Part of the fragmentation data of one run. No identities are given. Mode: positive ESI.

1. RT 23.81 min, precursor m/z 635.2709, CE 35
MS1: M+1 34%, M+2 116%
VERY STRONG [> 50 %]: 617.221
STRONG [15–50 %]: 589.324, 607.122
MEDIUM [4–15 %]: 472.149, 454.186, 470.206, 498.101, 480.153
WEAK [≤ 4 %]: 599.247

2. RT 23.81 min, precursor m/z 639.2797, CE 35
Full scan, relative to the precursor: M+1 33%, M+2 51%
VERY STRONG [> 50 %]: 621.222
STRONG [15–50 %]: 620.255, 619.209, 611.329, 593.300, 591.320, 610.262, 474.215
MEDIUM [4–15 %]: 592.373, 618.413, 476.277, 502.221, 484.155, 456.246, 475.188, 472.192, 590.418, 473.313
WEAK [≤ 4 %]: 458.242, 501.169, 603.236

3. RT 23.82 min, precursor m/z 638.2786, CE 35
VERY STRONG [> 50 %]: 620.205, 619.297, 609.181
STRONG [15–50 %]: 618.667, 591.274, 592.282, 610.146, 474.198, 617.206
MEDIUM [4–15 %]: 472.180, 500.154, 475.237, 456.301, 589.245, 590.239, 473.217, 482.233, 483.330, 501.231, 457.332, 454.261
WEAK [≤ 4 %]: 602.237, 455.245, 601.384

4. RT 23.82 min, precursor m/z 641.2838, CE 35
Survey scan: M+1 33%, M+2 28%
VERY STRONG [> 50 %]: 623.213, 621.233, 622.372
STRONG [15–50 %]: 593.283, 613.226, 476.202, 620.164, 612.531, 595.363
MEDIUM [4–15 %]: 611.679, 458.281, 592.417, 474.133, 594.294, 475.356, 504.178, 486.339, 456.165, 478.307, 591.238, 477.169
WEAK [≤ 4 %]: 448.214, 502.741, 603.448, 503.523, 400.254, 602.802

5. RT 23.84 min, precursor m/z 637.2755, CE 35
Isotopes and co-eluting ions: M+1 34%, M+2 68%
VERY STRONG [> 50 %]: 619.225, 617.226
STRONG [15–50 %]: 618.253, 589.210, 607.165, 620.176, 591.323
MEDIUM [4–15 %]: 609.224, 472.248, 474.236, 590.363, 608.378, 454.220, 592.268, 610.138, 500.156, 473.201, 498.111
WEAK [≤ 4 %]: 470.081, 482.198

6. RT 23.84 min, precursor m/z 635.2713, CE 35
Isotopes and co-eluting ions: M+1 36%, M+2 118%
VERY STRONG [> 50 %]: 617.177
STRONG [15–50 %]: 589.338, 607.237
MEDIUM [4–15 %]: 472.173, 454.196, 498.190, 470.151
WEAK [≤ 4 %]: 480.340

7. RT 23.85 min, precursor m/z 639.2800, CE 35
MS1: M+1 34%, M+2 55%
VERY STRONG [> 50 %]: 621.161, 620.245
STRONG [15–50 %]: 619.238, 611.209, 593.264, 591.322, 610.126, 592.269, 474.215
MEDIUM [4–15 %]: 476.295, 618.216, 456.278, 502.209, 484.230, 473.378, 475.216, 590.357, 472.168, 458.235
WEAK [≤ 4 %]: 501.172, 483.218

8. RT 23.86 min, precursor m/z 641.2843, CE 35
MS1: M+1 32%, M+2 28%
VERY STRONG [> 50 %]: 623.222, 621.281
STRONG [15–50 %]: 622.403, 613.299, 593.217, 476.206, 612.382, 595.260, 620.177
MEDIUM [4–15 %]: 458.258, 592.454, 594.237, 504.140, 474.158, 486.286, 475.352, 478.287, 456.172, 591.353
WEAK [≤ 4 %]: 611.190, 603.362, 477.237, 448.279

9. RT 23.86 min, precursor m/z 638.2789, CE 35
VERY STRONG [> 50 %]: 619.211
STRONG [15–50 %]: 620.240, 609.200, 591.289, 474.270, 618.568, 617.260
MEDIUM [4–15 %]: 592.282, 610.286, 472.197, 500.190, 589.290, 456.217, 590.390, 482.175, 454.289, 475.230, 473.302
WEAK [≤ 4 %]: 601.255

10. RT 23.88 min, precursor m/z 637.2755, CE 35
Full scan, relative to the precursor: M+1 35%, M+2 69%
VERY STRONG [> 50 %]: 619.272, 617.266, 618.402
STRONG [15–50 %]: 589.282, 591.301, 607.216, 609.192, 472.134, 620.271
MEDIUM [4–15 %]: 474.225, 590.293, 454.300, 608.167, 592.360, 610.330, 500.124, 473.285, 470.158, 498.221
WEAK [≤ 4 %]: 456.226, 480.226

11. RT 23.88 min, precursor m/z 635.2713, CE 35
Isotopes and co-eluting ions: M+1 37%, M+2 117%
VERY STRONG [> 50 %]: 617.206
STRONG [15–50 %]: 589.206, 607.199
MEDIUM [4–15 %]: 472.193, 454.182, 498.172, 470.211, 480.225
WEAK [≤ 4 %]: 599.250

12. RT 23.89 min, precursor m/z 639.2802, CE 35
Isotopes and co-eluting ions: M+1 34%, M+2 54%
VERY STRONG [> 50 %]: 621.268, 620.360
STRONG [15–50 %]: 619.225, 611.288, 593.277, 591.316, 474.234, 592.413, 610.242
MEDIUM [4–15 %]: 618.388, 476.191, 456.266, 502.271, 475.211, 484.299, 590.468, 609.395, 473.385, 472.222, 501.178
WEAK [≤ 4 %]: 458.258, 603.365

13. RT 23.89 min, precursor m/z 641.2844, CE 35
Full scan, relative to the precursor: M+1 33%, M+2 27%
VERY STRONG [> 50 %]: 623.239, 621.259
STRONG [15–50 %]: 613.171, 593.243, 622.223, 612.355, 476.250, 595.325
MEDIUM [4–15 %]: 620.214, 592.502, 504.173, 594.285, 474.191, 458.215, 475.351, 478.176, 486.315, 456.277, 603.357, 611.252, 591.283
WEAK [≤ 4 %]: 503.298

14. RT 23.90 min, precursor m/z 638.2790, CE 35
VERY STRONG [> 50 %]: 619.166
STRONG [15–50 %]: 620.175, 609.177, 591.278, 474.245
MEDIUM [4–15 %]: 592.271, 610.230, 617.200, 472.107, 500.145, 456.277, 589.271, 482.183, 475.152, 590.493, 473.357
WEAK [≤ 4 %]: 454.256

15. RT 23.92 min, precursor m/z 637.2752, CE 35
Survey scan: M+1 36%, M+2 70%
VERY STRONG [> 50 %]: 617.248, 619.235, 618.444
STRONG [15–50 %]: 589.276, 607.182, 591.280, 620.221, 609.240, 472.220
MEDIUM [4–15 %]: 590.280, 608.320, 474.231, 454.229, 592.351, 610.266, 470.156, 498.141, 473.285, 500.211, 456.285
WEAK [≤ 4 %]: 482.240, 599.329

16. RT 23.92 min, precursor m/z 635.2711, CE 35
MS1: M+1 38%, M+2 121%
VERY STRONG [> 50 %]: 617.162
STRONG [15–50 %]: 589.290, 607.145
MEDIUM [4–15 %]: 472.209, 454.166, 498.174, 470.216, 480.240

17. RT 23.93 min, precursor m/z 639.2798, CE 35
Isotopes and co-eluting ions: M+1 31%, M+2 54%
VERY STRONG [> 50 %]: 621.269, 620.363
STRONG [15–50 %]: 619.296, 611.245, 593.253, 610.389, 591.314, 474.228, 592.269
MEDIUM [4–15 %]: 618.454, 476.174, 456.192, 502.122, 484.320, 475.252, 590.515, 472.336, 458.280, 473.374, 609.432
WEAK [≤ 4 %]: 501.259, 457.372, 483.394, 400.257

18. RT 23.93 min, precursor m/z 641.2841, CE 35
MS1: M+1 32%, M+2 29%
VERY STRONG [> 50 %]: 623.261, 621.186, 622.432
STRONG [15–50 %]: 613.214, 593.315, 476.199, 612.183, 620.157, 595.267
MEDIUM [4–15 %]: 592.417, 504.217, 458.265, 594.239, 475.393, 474.133, 456.154, 591.427, 486.356, 611.380, 448.169, 478.340, 477.236, 503.214, 457.400
WEAK [≤ 4 %]: 400.208, 603.318

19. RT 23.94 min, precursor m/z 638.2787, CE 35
VERY STRONG [> 50 %]: 619.145
STRONG [15–50 %]: 620.192, 609.189, 591.349, 592.274, 474.214
MEDIUM [4–15 %]: 617.175, 610.210, 590.635, 472.223, 500.265, 456.245, 589.303, 482.156, 473.309, 475.167
WEAK [≤ 4 %]: 454.252, 457.322, 501.240

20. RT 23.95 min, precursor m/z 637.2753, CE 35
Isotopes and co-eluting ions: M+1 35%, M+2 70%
VERY STRONG [> 50 %]: 619.219, 617.224
STRONG [15–50 %]: 618.224, 589.225, 607.145, 591.317, 620.218, 472.200
MEDIUM [4–15 %]: 609.255, 608.421, 590.399, 474.235, 454.109, 592.226, 470.084, 473.220, 498.194, 610.208, 456.223, 500.243
WEAK [≤ 4 %]: 482.194, 480.208

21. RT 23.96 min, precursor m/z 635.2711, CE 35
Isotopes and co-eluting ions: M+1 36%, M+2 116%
VERY STRONG [> 50 %]: 617.198
STRONG [15–50 %]: 589.224, 607.164
MEDIUM [4–15 %]: 472.258, 454.186, 498.115, 470.171, 480.188
WEAK [≤ 4 %]: 599.206

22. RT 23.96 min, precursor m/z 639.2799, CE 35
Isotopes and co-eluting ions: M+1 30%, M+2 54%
VERY STRONG [> 50 %]: 621.241, 620.415, 619.343
STRONG [15–50 %]: 611.208, 593.265, 591.319, 610.216, 474.196, 592.246
MEDIUM [4–15 %]: 476.193, 502.188, 618.229, 456.301, 484.245, 475.251, 472.241, 473.405, 458.251, 590.457, 501.246
WEAK [≤ 4 %]: 457.333, 483.296

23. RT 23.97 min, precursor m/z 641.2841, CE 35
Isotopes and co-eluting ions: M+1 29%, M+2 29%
VERY STRONG [> 50 %]: 623.251, 621.223
STRONG [15–50 %]: 622.234, 593.290, 613.229, 620.404, 476.211, 612.424, 595.350
MEDIUM [4–15 %]: 592.486, 594.313, 458.205, 504.117, 474.166, 611.306, 486.279, 456.225, 478.139, 475.255, 448.348
WEAK [≤ 4 %]: 591.385, 603.256, 503.129, 477.249, 485.358

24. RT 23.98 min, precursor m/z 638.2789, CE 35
VERY STRONG [> 50 %]: 619.312, 620.160
STRONG [15–50 %]: 609.154, 591.270, 618.695, 474.238, 592.316, 617.181, 610.233
MEDIUM [4–15 %]: 500.138, 472.199, 590.521, 456.219, 589.245, 475.191, 482.253, 473.382, 454.197, 457.278
WEAK [≤ 4 %]: 601.324, 501.205, 446.079

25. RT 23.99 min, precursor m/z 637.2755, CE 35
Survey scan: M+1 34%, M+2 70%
VERY STRONG [> 50 %]: 617.204, 619.240, 618.442
STRONG [15–50 %]: 589.252, 591.305, 607.193, 609.228, 620.289, 472.142
MEDIUM [4–15 %]: 474.235, 592.349, 590.225, 608.229, 454.221, 610.168, 456.316, 498.138, 473.195, 470.094, 500.170, 482.261
WEAK [≤ 4 %]: 599.215, 480.181

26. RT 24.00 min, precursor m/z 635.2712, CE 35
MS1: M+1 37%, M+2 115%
VERY STRONG [> 50 %]: 617.227
STRONG [15–50 %]: 589.280, 607.170
MEDIUM [4–15 %]: 472.165, 454.211, 480.258, 498.178, 470.160
WEAK [≤ 4 %]: 599.247

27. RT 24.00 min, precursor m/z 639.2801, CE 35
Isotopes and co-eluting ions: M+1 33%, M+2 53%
VERY STRONG [> 50 %]: 621.228
STRONG [15–50 %]: 620.242, 619.404, 611.146, 593.273, 591.274, 474.208, 592.297, 610.321
MEDIUM [4–15 %]: 618.441, 476.212, 456.214, 502.152, 609.681, 475.221, 484.237, 472.204, 458.287, 501.368, 590.375
WEAK [≤ 4 %]: 473.168, 483.417, 603.264

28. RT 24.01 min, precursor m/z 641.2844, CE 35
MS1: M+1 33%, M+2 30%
VERY STRONG [> 50 %]: 623.245, 621.292
STRONG [15–50 %]: 613.187, 593.223, 622.194, 476.224, 620.337
MEDIUM [4–15 %]: 595.284, 612.334, 504.140, 592.451, 458.264, 594.271, 486.294, 475.307, 474.178, 456.160, 611.332, 478.311, 591.414, 603.383
WEAK [≤ 4 %]: 400.223, 448.293, 502.888, 477.228

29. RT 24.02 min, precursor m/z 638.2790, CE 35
VERY STRONG [> 50 %]: 619.286, 620.195
STRONG [15–50 %]: 609.137, 591.443, 610.249, 592.301, 474.188
MEDIUM [4–15 %]: 617.216, 618.290, 590.725, 472.149, 500.093, 589.275, 473.418, 475.272, 456.249, 482.231, 454.188
WEAK [≤ 4 %]: 457.215, 483.214, 501.222

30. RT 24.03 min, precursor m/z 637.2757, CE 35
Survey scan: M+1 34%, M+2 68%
VERY STRONG [> 50 %]: 619.225, 617.224
STRONG [15–50 %]: 618.203, 620.209, 607.225, 589.183, 591.304, 609.185, 472.267
MEDIUM [4–15 %]: 608.366, 590.302, 474.238, 592.313, 454.266, 610.280, 498.126, 473.324, 456.230, 500.204
WEAK [≤ 4 %]: 470.240, 482.184, 480.205

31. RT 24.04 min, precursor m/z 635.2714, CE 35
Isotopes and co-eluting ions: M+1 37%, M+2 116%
VERY STRONG [> 50 %]: 617.167
STRONG [15–50 %]: 589.292, 607.156
MEDIUM [4–15 %]: 472.177, 454.241, 498.122, 470.113, 480.288
WEAK [≤ 4 %]: 599.253

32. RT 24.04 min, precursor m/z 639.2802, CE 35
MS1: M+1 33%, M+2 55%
VERY STRONG [> 50 %]: 621.281, 620.377
STRONG [15–50 %]: 619.225, 611.249, 591.320, 593.270, 610.291, 592.417
MEDIUM [4–15 %]: 474.184, 618.369, 476.197, 456.248, 484.201, 502.232, 475.159, 590.477, 472.141, 473.396
WEAK [≤ 4 %]: 458.237, 609.306, 501.223

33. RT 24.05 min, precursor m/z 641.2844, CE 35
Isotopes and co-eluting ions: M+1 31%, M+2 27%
VERY STRONG [> 50 %]: 623.263
STRONG [15–50 %]: 621.251, 622.345, 613.256, 593.247, 476.206, 620.439
MEDIUM [4–15 %]: 612.353, 595.393, 594.488, 474.195, 458.208, 592.307, 504.261, 486.308, 475.416, 611.195, 478.286
WEAK [≤ 4 %]: 503.615, 591.221

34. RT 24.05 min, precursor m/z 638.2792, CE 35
VERY STRONG [> 50 %]: 619.260, 620.225
STRONG [15–50 %]: 609.133, 592.218, 610.278, 591.304, 474.207, 618.177
MEDIUM [4–15 %]: 617.196, 590.408, 472.165, 500.134, 475.164, 456.199, 589.212, 482.148, 457.289, 501.200, 473.149, 454.224, 483.236

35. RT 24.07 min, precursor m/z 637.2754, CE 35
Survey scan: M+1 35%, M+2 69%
VERY STRONG [> 50 %]: 617.212, 619.291, 618.371
STRONG [15–50 %]: 589.236, 607.245, 620.187, 591.284, 609.189
MEDIUM [4–15 %]: 472.220, 474.235, 590.300, 592.281, 608.247, 454.263, 610.328
WEAK [≤ 4 %]: 473.198, 500.173, 470.250, 498.130

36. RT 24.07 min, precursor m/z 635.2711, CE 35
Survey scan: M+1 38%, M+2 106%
VERY STRONG [> 50 %]: 617.219
STRONG [15–50 %]: 589.211
MEDIUM [4–15 %]: 607.162, 472.233
WEAK [≤ 4 %]: 454.223, 480.178, 470.304

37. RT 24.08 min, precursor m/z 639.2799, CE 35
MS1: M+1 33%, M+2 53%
VERY STRONG [> 50 %]: 621.283, 620.404
STRONG [15–50 %]: 619.255, 611.220, 591.293, 593.305
MEDIUM [4–15 %]: 474.208, 610.323, 592.440, 476.274, 618.409, 484.288, 456.252, 502.263, 475.209
WEAK [≤ 4 %]: 472.274

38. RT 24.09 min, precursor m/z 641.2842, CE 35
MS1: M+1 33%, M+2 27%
VERY STRONG [> 50 %]: 623.266, 621.296
STRONG [15–50 %]: 622.377, 593.238, 613.184
MEDIUM [4–15 %]: 476.234, 612.336, 620.397, 595.279, 592.431, 486.305, 458.195, 504.192, 594.298, 611.109
WEAK [≤ 4 %]: 474.233, 478.215, 456.195, 591.241, 475.266, 503.525

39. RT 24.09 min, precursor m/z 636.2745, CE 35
VERY STRONG [> 50 %]: 618.233, 617.215
STRONG [15–50 %]: 607.123, 589.252, 590.326, 472.254, 608.242
MEDIUM [4–15 %]: 473.279, 498.137, 454.205, 455.299
WEAK [≤ 4 %]: 470.203, 480.139, 471.076

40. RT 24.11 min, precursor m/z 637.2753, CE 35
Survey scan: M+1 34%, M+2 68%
VERY STRONG [> 50 %]: 617.218, 619.230
STRONG [15–50 %]: 618.229, 620.181, 607.222
MEDIUM [4–15 %]: 609.131, 589.200, 472.090, 591.274, 474.183, 590.249, 592.246, 610.282, 608.207, 454.246
WEAK [≤ 4 %]: 500.218, 498.106, 473.161

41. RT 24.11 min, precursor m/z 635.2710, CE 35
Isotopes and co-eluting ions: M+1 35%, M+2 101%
VERY STRONG [> 50 %]: 617.214
STRONG [15–50 %]: 589.250
MEDIUM [4–15 %]: 607.317, 472.135
WEAK [≤ 4 %]: 454.266

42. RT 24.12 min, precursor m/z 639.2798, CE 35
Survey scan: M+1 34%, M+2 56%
VERY STRONG [> 50 %]: 621.251
STRONG [15–50 %]: 620.207, 619.262, 611.221, 593.329
MEDIUM [4–15 %]: 591.319, 474.213, 610.223, 592.289, 618.395, 484.288, 456.214, 476.267, 502.234
WEAK [≤ 4 %]: 475.232, 458.152, 590.398

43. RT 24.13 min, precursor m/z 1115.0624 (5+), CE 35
VERY STRONG [> 50 %]: 1352.719
STRONG [15–50 %]: 1369.157, 1081.480, 1364.774, 1368.306, 1331.219, 1356.917, 1327.619, 1365.459, 1279.321, 1323.648, 1348.511, 1332.163, 1306.002, 1371.833
MEDIUM [4–15 %]: 1336.673, 1351.682, 1347.519, 1097.289, 1330.194, 1370.947, 1355.925, 1092.016, 1361.516, 1082.633, 1324.537, 1100.756, 1360.707

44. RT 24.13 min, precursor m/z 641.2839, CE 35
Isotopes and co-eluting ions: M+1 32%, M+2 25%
VERY STRONG [> 50 %]: 623.224
STRONG [15–50 %]: 621.277, 622.471, 613.261, 593.237
MEDIUM [4–15 %]: 476.237, 595.323, 612.152, 620.387, 504.312, 458.278
WEAK [≤ 4 %]: 486.281, 474.144, 478.230, 611.146, 592.245

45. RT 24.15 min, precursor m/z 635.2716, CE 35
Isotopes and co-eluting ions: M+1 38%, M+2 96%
VERY STRONG [> 50 %]: 617.195
STRONG [15–50 %]: 618.343
MEDIUM [4–15 %]: 607.145, 589.185, 472.224, 590.208
WEAK [≤ 4 %]: 608.275, 454.322

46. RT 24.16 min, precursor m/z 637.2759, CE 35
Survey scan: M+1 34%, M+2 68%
VERY STRONG [> 50 %]: 619.292
STRONG [15–50 %]: 618.481, 609.222, 591.236, 617.192
MEDIUM [4–15 %]: 474.253, 472.186, 589.291, 608.256, 590.378, 500.054
WEAK [≤ 4 %]: 482.201, 454.071, 456.343

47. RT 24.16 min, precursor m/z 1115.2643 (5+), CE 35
VERY STRONG [> 50 %]: 1353.133, 1352.441, 1081.246, 1365.465, 1369.041, 1331.260
STRONG [15–50 %]: 1368.389, 1364.438, 1332.190, 1360.696, 1327.617, 1091.969, 1357.022, 1313.358, 1278.904, 1361.711, 1371.377, 1348.784, 1348.021, 1097.484, 1323.881, 1351.718, 1344.046, 1330.374, 1279.631, 1356.353, 1347.027, 1328.558

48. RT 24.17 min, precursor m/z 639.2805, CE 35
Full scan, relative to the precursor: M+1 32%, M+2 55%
VERY STRONG [> 50 %]: 621.071
STRONG [15–50 %]: 619.227, 611.201, 593.272
MEDIUM [4–15 %]: 591.264, 474.120, 610.333, 502.219, 476.274
WEAK [≤ 4 %]: 484.346, 456.210

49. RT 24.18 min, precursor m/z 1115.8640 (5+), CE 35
VERY STRONG [> 50 %]: 1353.018
STRONG [15–50 %]: 1081.666, 1365.572, 1369.725, 1332.921, 1331.879, 1357.557, 1354.147, 1348.125, 1328.077, 1279.334, 1356.517, 1368.456, 1331.116, 1328.841, 1337.031, 1349.037, 1323.903
MEDIUM [4–15 %]: 1095.627, 1364.521, 1082.721, 1321.567, 1372.294, 1097.652, 1086.086, 1371.413, 1324.856, 1077.942

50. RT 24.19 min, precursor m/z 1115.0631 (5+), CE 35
VERY STRONG [> 50 %]: 1353.322, 1352.460, 1368.761
STRONG [15–50 %]: 1356.852, 1364.715, 1081.034, 1369.611, 1097.483, 1333.550, 1332.221, 1371.936, 1328.237, 1365.740, 1354.227, 1348.294, 1081.713, 1331.569, 1082.325, 1337.216, 1346.032, 1347.242, 1324.526, 1357.880, 1327.446, 1330.215, 1279.804, 1351.618, 1349.283

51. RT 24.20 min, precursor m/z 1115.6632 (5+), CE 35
VERY STRONG [> 50 %]: 1353.273, 1352.356
STRONG [15–50 %]: 1081.750, 1369.351, 1365.617, 1279.762, 1331.929, 1364.885, 1328.417, 1330.818, 1348.962, 1371.918, 1368.549, 1357.412, 1347.967, 1327.398, 1361.185, 1356.494, 1095.245, 1336.593, 1332.925, 1313.134, 1344.455, 1320.852, 1097.771
MEDIUM [4–15 %]: 1102.532, 1303.411, 1366.280

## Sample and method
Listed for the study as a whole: Physcomitrium patens, blank sample
MS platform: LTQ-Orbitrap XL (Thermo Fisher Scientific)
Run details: organism: Physcomitrium patens; strain: Gransden; treatment: 18O treatment; tissue: gametophore
Data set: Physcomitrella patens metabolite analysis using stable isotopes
